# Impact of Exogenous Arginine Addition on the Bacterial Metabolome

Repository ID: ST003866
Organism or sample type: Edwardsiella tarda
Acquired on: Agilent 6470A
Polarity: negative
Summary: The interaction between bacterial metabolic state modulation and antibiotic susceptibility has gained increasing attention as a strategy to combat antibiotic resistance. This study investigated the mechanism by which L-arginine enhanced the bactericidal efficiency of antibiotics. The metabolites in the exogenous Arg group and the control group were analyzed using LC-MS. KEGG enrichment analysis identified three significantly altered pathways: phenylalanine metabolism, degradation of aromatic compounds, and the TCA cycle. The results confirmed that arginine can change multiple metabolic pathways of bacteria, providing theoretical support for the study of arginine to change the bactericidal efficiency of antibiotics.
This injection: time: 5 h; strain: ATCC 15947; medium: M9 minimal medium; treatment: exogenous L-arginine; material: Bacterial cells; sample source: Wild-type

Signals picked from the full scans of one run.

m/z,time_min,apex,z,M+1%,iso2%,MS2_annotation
492.2731,10.01,5.9e7,1,24,4,
483.2724,10.01,5.4e7,1,24,4,
509.2876,10.01,2.7e7,1,27,6,
893.4943,10.03,5.3e6,1,42,14,
108.8129,10.04,2.3e7,-,-,-,
871.5124,10.04,1.1e7,1,52,-,
435.2519,10.04,2.0e9,1,21,4,
267.2333,10.04,1.8e8,1,21,2,
503.2393,10.04,1.2e8,1,25,4,
108.8151,10.04,1.1e7,-,-,-,
409.2359,10.04,6.2e6,1,25,-,
109.0637,10.04,5.0e6,-,-,-,
435.3062,10.07,5.2e6,-,-,-,
437.9787,10.08,4.9e6,-,-,-,
432.5447,10.09,4.9e6,-,-,-,
435.2878,10.10,1.6e7,-,-,-,
117.9273,10.10,4.4e6,-,-,-,
928.5705,10.11,1.0e7,1,51,16,
507.2913,10.11,4.8e6,-,-,-,
985.6285,10.11,4.3e6,-,-,-,
123.0775,10.12,6.5e6,-,-,-,
108.8159,10.12,4.6e6,-,-,-,
492.3100,10.13,5.5e8,1,31,5,
295.2637,10.13,1.2e7,1,21,-,
560.2970,10.13,3.2e7,1,29,5,
628.2847,10.13,5.5e6,1,34,-,C28H48NNaO11P-
506.2880,10.14,1.9e7,-,-,-,
506.3229,10.15,8.6e6,1,27,5,
480.3093,10.21,2.8e7,1,25,4,
117.9273,10.24,4.7e6,-,-,-,
108.8128,10.27,8.6e6,-,-,-,
423.2528,10.28,2.3e8,1,25,4,
255.2327,10.28,2.7e7,1,17,2,
491.2387,10.28,2.0e7,1,24,4,
108.8153,10.33,7.1e6,-,-,-,
871.5126,10.34,6.9e6,1,43,16,
335.2198,10.34,6.6e6,1,24,-,
109.0637,10.34,4.1e6,-,-,-,
435.2520,10.35,1.7e9,1,21,4,
108.8129,10.35,1.9e7,-,-,-,
893.4945,10.35,6.9e6,1,43,16,
503.2399,10.35,1.1e8,1,24,5,
639.2144,10.35,1.2e7,1,30,-,
437.9843,10.35,5.7e6,-,-,-,
432.5452,10.35,5.6e6,-,-,-,
571.2264,10.37,2.2e7,1,26,6,
707.2023,10.37,5.1e6,-,-,-,
117.9273,10.38,4.5e6,-,-,-,
459.1948,10.43,4.0e6,1,20,-,
255.2329,10.43,4.2e7,1,16,2,
323.2202,10.43,2.5e7,1,18,2,C17H32NaO4-
355.1578,10.43,5.1e6,1,25,-,
391.2080,10.43,4.1e6,1,18,-,
509.2880,10.46,1.6e7,1,28,5,
403.3066,10.57,2.6e7,1,25,3,
144.9223,10.63,7.5e6,-,-,-,
423.2531,10.66,9.8e7,1,25,4,
491.2391,10.66,1.3e7,1,22,4,
115.9196,10.72,1.6e8,-,-,-,
130.9431,10.73,1.7e8,1,1,3,
116.9197,10.73,2.0e7,1,7,-,
128.9486,10.73,8.7e6,-,-,-,
113.9250,10.73,7.7e6,-,-,-,
393.2776,10.73,6.2e6,1,25,33,
101.9325,10.73,6.2e6,1,6,-,
133.9223,10.73,4.7e6,1,9,-,
115.9197,10.74,1.5e8,-,-,-,
403.3074,10.74,7.2e7,1,25,4,
131.9432,10.74,2.1e7,1,7,-,
457.2259,10.74,6.4e6,1,31,7,
117.9177,10.74,5.0e6,-,-,-,
489.2772,10.75,4.8e6,1,32,7,
449.2687,10.79,8.5e7,1,26,4,
517.2546,10.79,1.3e7,1,28,6,
281.2484,10.80,9.4e6,1,20,2,
112.9846,10.87,9.8e7,-,-,-,
112.9846,10.92,1.0e8,-,-,-,
130.9431,10.94,5.9e7,-,-,-,
306.9189,10.97,4.2e6,-,-,-,
130.9431,11.00,5.9e7,-,-,-,
112.9846,11.02,1.0e8,-,-,-,
130.9431,11.04,6.0e7,-,-,-,
316.9483,11.04,3.9e7,-,-,-,
248.9607,11.04,3.8e7,-,-,-,
384.9358,11.04,2.6e7,-,-,-,
588.8980,11.04,1.1e7,1,11,-,
656.8858,11.04,6.2e6,-,-,-,
520.9101,11.05,1.4e7,-,-,-,
724.8737,11.05,4.1e6,1,13,5,
452.9229,11.06,2.0e7,-,-,-,
130.9431,11.09,6.1e7,-,-,-,
180.9724,11.09,2.2e7,-,-,-,
473.2830,11.11,3.1e7,1,31,5,C28H42O4P-
449.2689,11.16,8.3e7,1,27,5,
517.2547,11.16,1.5e7,1,25,4,
609.5580,11.16,5.6e6,-,-,-,
695.5046,11.16,4.9e6,1,51,15,
585.2425,11.16,4.5e6,1,28,7,
130.9431,11.20,6.2e7,-,-,-,
295.2639,11.20,4.3e6,1,21,-,
